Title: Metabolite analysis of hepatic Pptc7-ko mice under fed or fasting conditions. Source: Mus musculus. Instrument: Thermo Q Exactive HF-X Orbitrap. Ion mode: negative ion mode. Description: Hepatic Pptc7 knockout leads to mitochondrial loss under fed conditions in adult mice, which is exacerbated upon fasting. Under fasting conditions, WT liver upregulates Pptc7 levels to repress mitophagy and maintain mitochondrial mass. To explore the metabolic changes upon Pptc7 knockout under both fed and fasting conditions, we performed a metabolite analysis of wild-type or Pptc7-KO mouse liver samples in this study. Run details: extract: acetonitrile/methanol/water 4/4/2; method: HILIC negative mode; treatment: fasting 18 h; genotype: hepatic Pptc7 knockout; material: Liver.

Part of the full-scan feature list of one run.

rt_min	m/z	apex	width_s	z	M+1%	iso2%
20.10	235.9726	6.4e5	127	-	-	-
20.18	136.9902	2.4e6	24	-	-	-
20.20	154.9647	9.1e5	12	-	-	-
20.21	140.9852	1.7e6	8	-	-	-
20.23	120.0373	1.1e6	4	-	-	-
20.26	155.0360	8.9e5	13	-	-	-
20.29	88.9870	1.5e6	65	-	-	-
20.30	120.0372	1.2e6	2	-	-	-
20.33	155.1284	6.8e5	3	-	-	-
20.35	120.0372	1.1e6	3	-	-	-
20.37	76.9688	9.6e5	7	-	-	-
20.37	155.0369	9.4e5	8	-	-	-
20.37	172.9997	6.9e5	32	-	-	-
20.45	140.9852	1.5e6	13	-	-	-
20.48	76.9688	1.0e6	4	-	-	-
20.49	88.9869	1.3e6	3	-	-	-
20.52	154.9658	8.9e5	26	-	-	-
20.52	172.9157	6.9e5	23	-	-	-
20.55	75.0076	8.1e5	128	-	-	-
20.57	76.9688	9.0e5	8	-	-	-
20.57	120.0372	1.2e6	6	-	-	-
20.57	155.0342	7.4e5	11	-	-	-
20.59	140.9852	1.5e6	8	-	-	-
20.59	134.0462	1.5e6	17	-	-	-
20.59	74.0236	1.0e6	24	-	-	-
20.62	120.0372	1.0e6	2	-	-	-
20.62	99.0053	1.0e6	52	-	-	-
20.63	88.9869	1.5e6	16	-	-	-
20.63	140.9852	1.4e6	3	-	-	-
20.68	84.9501	1.4e6	19	-	-	-
20.69	76.9688	8.8e5	4	-	-	-
20.71	154.8751	1.6e6	3	-	-	-
20.71	140.9852	1.4e6	6	-	-	-
20.71	172.8090	1.2e6	3	-	-	-
20.71	173.1030	1.0e6	3	-	-	-
20.71	140.9069	8.5e5	3	-	-	-
20.71	232.6927	5.9e5	3	-	-	-
20.73	155.0376	7.2e5	4	-	-	-
20.73	172.9167	6.4e5	16	-	-	-
20.75	76.9688	8.4e5	5	-	-	-
20.76	101.0233	8.1e5	108	-	-	-
20.77	88.0393	6.5e5	29	-	-	-
20.79	136.9902	2.5e6	22	-	-	-
20.79	120.0372	1.1e6	3	-	-	-
20.79	154.9657	9.3e5	24	-	-	-
20.79	172.9148	6.3e5	9	-	-	-
20.84	140.9852	1.5e6	11	-	-	-
20.88	127.0002	1.0e6	373	-	-	-
20.91	120.0373	1.2e6	7	-	-	-
20.91	116.0244	1.1e6	62	1	12	-
20.93	76.9689	9.6e5	12	-	-	-
20.93	155.0368	8.4e5	4	-	-	-
20.93	172.9976	6.8e5	18	-	-	-
20.93	96.9686	6.8e5	17	-	-	-
20.93	151.0602	5.9e5	53	-	-	-
20.95	155.0347	7.6e5	5	-	-	-
20.96	154.9670	7.8e5	6	-	-	-
20.97	120.0373	1.1e6	3	-	-	-
20.98	115.0390	7.3e5	171	-	-	-
20.98	136.9348	5.9e5	27	-	-	-
20.99	84.9501	1.4e6	6	-	-	-
20.99	114.9352	6.8e5	10	-	-	-
21.01	140.9852	1.3e6	11	-	-	-
21.02	84.9501	1.6e6	13	-	-	-
21.04	120.0373	1.3e6	14	-	-	-
21.05	76.9689	9.8e5	5	-	-	-
21.05	171.1017	8.3e5	482	-	-	-
21.09	97.0396	6.3e5	88	-	-	-
21.12	154.8756	1.6e6	3	-	-	-
21.12	172.8095	1.2e6	3	-	-	-
21.12	140.9072	9.6e5	3	-	-	-
21.12	155.1281	6.9e5	4	-	-	-
21.14	114.9352	8.8e5	8	-	-	-
21.17	142.0193	4.0e6	318	-	-	-
21.20	76.9689	1.0e6	18	-	-	-
21.23	114.9352	1.0e6	5	-	-	-
21.23	123.9010	8.6e5	54	-	-	-
21.27	154.8758	1.6e6	5	-	-	-
21.27	172.8098	1.0e6	5	-	-	-
21.27	140.9075	1.0e6	5	-	-	-
21.27	232.6942	6.6e5	5	-	-	-
21.27	173.1024	6.4e5	4	-	-	-
21.28	116.0244	1.3e6	25	-	-	-
21.28	91.0291	1.2e6	80	-	-	-
21.30	120.0373	1.1e6	4	-	-	-
21.35	114.9352	1.1e6	7	-	-	-
21.35	155.0349	6.1e5	16	-	-	-
21.36	120.0373	1.1e6	9	-	-	-
21.37	84.9501	1.5e6	6	-	-	-
21.39	154.9669	6.0e5	5	-	-	-
21.45	155.1242	9.9e5	10	-	-	-
21.45	140.9076	9.8e5	5	-	-	-
21.45	141.1231	6.9e5	9	-	-	-
21.46	140.9853	9.5e5	7	-	-	-
21.49	73.0284	1.2e6	402	-	-	-
21.51	114.9352	1.3e6	14	-	-	-
21.51	120.0373	9.2e5	5	-	-	-
21.51	76.9690	8.4e5	22	-	-	-
21.54	84.9501	1.5e6	8	-	-	-
21.59	128.0343	7.6e5	25	-	-	-
21.62	120.0373	8.8e5	7	-	-	-
21.63	114.9352	1.1e6	6	-	-	-
21.66	73.0284	1.7e6	9	-	-	-
21.68	124.0006	1.2e6	30	-	-	-
21.70	84.9501	1.6e6	16	-	-	-
21.74	114.9353	1.2e6	9	-	-	-
21.75	112.0506	8.9e5	24	-	-	-
21.79	140.9854	7.5e5	4	-	-	-
21.79	76.9690	6.3e5	7	-	-	-
21.80	91.0291	1.5e6	34	-	-	-
21.82	96.0080	6.9e5	8	-	-	-
21.82	154.8757	1.1e6	10	-	-	-
21.82	155.1242	9.3e5	11	-	-	-
21.82	140.9074	8.0e5	7	-	-	-
21.82	141.1231	6.7e5	9	-	-	-
21.84	134.0462	9.7e5	14	-	-	-
21.86	140.9855	6.8e5	2	-	-	-
21.88	84.9501	1.5e6	10	-	-	-
21.88	114.9353	1.1e6	4	-	-	-
21.90	167.9308	1.4e6	191	-	-	-
21.95	96.0080	7.7e5	9	-	-	-
21.96	116.0244	1.6e6	31	-	-	-
21.96	114.9352	9.0e5	3	-	-	-
21.96	91.0291	1.4e6	4	-	-	-
21.97	134.0462	9.9e5	6	-	-	-
21.98	98.9480	1.5e6	9	-	-	-
21.98	197.9625	1.3e6	12	-	-	-
21.98	154.8758	1.1e6	5	-	-	-
21.98	114.9352	9.9e5	5	-	-	-
21.98	140.9074	8.7e5	6	-	-	-
21.98	146.8495	8.1e5	5	-	-	-
21.98	194.9879	7.4e5	16	-	-	-
21.99	112.0506	1.1e6	52	-	-	-
21.99	101.0597	8.5e5	21	-	-	-
21.99	93.0084	8.2e5	10	-	-	-
22.00	126.9041	1.0e6	68	-	-	-
22.01	98.9480	1.4e6	12	-	-	-
22.02	96.0080	7.2e5	27	-	-	-
22.03	91.0291	1.5e6	3	-	-	-
22.05	135.9700	2.4e6	21	-	-	-
22.07	317.9019	8.4e5	7	-	-	-
22.08	232.6932	1.4e6	4	-	-	-
22.08	233.1529	1.2e6	6	-	-	-
22.08	76.9689	1.2e6	6	-	-	-
22.09	130.9563	1.6e6	16	-	-	-
22.09	233.1581	6.9e5	3	-	-	-
22.10	208.9340	5.3e6	13	-	-	-
22.10	84.9501	2.7e6	7	-	-	-
22.10	232.8616	1.3e6	6	-	-	-
22.10	310.8056	7.5e5	12	-	-	-
22.11	286.9119	1.9e6	13	-	-	-
22.11	232.9915	1.4e6	5	-	-	-
22.11	590.7602	9.6e5	17	1	41	39
22.11	288.9087	8.5e5	10	-	-	-
22.12	116.9275	5.5e6	4	-	-	-
22.12	313.8974	4.8e6	20	-	-	-
22.12	434.8062	2.9e6	29	-	-	-
22.12	353.8571	2.4e6	19	-	-	-
22.12	210.9311	2.1e6	13	-	-	-
22.12	512.7837	1.9e6	19	1	41	-
22.12	632.7720	1.4e6	13	1	53	40
22.12	394.8467	9.2e5	31	1	25	-
22.12	530.7941	8.6e5	11	1	33	-
22.12	136.9350	8.1e5	25	-	-	-
22.12	269.2121	7.7e5	39	-	-	-
22.13	392.8506	5.3e6	45	-	-	-
22.13	470.8276	4.7e6	20	1	31	25
22.13	295.8871	4.4e6	19	1	15	-
22.13	436.8573	3.6e6	53	-	-	-
22.13	336.8982	3.0e6	19	-	-	-
22.13	490.8020	2.9e6	13	1	38	31
22.13	550.7691	2.6e6	12	1	50	35
22.13	354.8542	1.8e6	19	1	21	-
22.13	296.8842	1.5e6	19	-	-	-
22.13	76.9689	1.4e6	3	-	-	-
22.13	235.9277	1.1e6	19	-	-	-
22.13	140.9852	1.0e6	21	-	-	-
22.13	374.8618	1.0e6	16	-	-	-
22.13	486.8017	7.9e5	7	-	-	-
22.13	295.8950	6.7e5	12	-	-	-
22.14	512.8382	5.6e6	42	1	34	26
22.14	452.8171	4.9e6	31	1	31	25
22.14	155.9460	1.6e6	56	-	-	-
22.14	452.8717	1.3e6	51	1	42	-
22.14	174.9609	1.2e6	17	-	-	-
22.14	688.7129	7.4e5	4	-	-	-
22.14	593.7562	6.7e5	12	-	-	-
22.14	258.9207	6.5e5	19	-	-	-
22.14	435.8606	5.0e6	56	-	-	-
22.14	174.9539	4.9e6	54	-	-	-
22.14	448.8457	3.6e6	13	1	35	22
22.14	124.0063	3.1e6	5	-	-	-
22.14	214.9136	2.9e6	30	-	-	-
22.14	236.9179	1.4e6	20	-	-	-
22.14	276.8765	1.2e6	21	-	-	-
22.14	95.9791	9.7e5	20	-	-	-
22.14	256.8687	8.0e5	17	-	-	-
22.14	335.9020	7.6e5	12	-	-	-
22.14	295.9416	7.0e5	15	-	-	-
22.14	96.9763	6.9e5	2	-	-	-
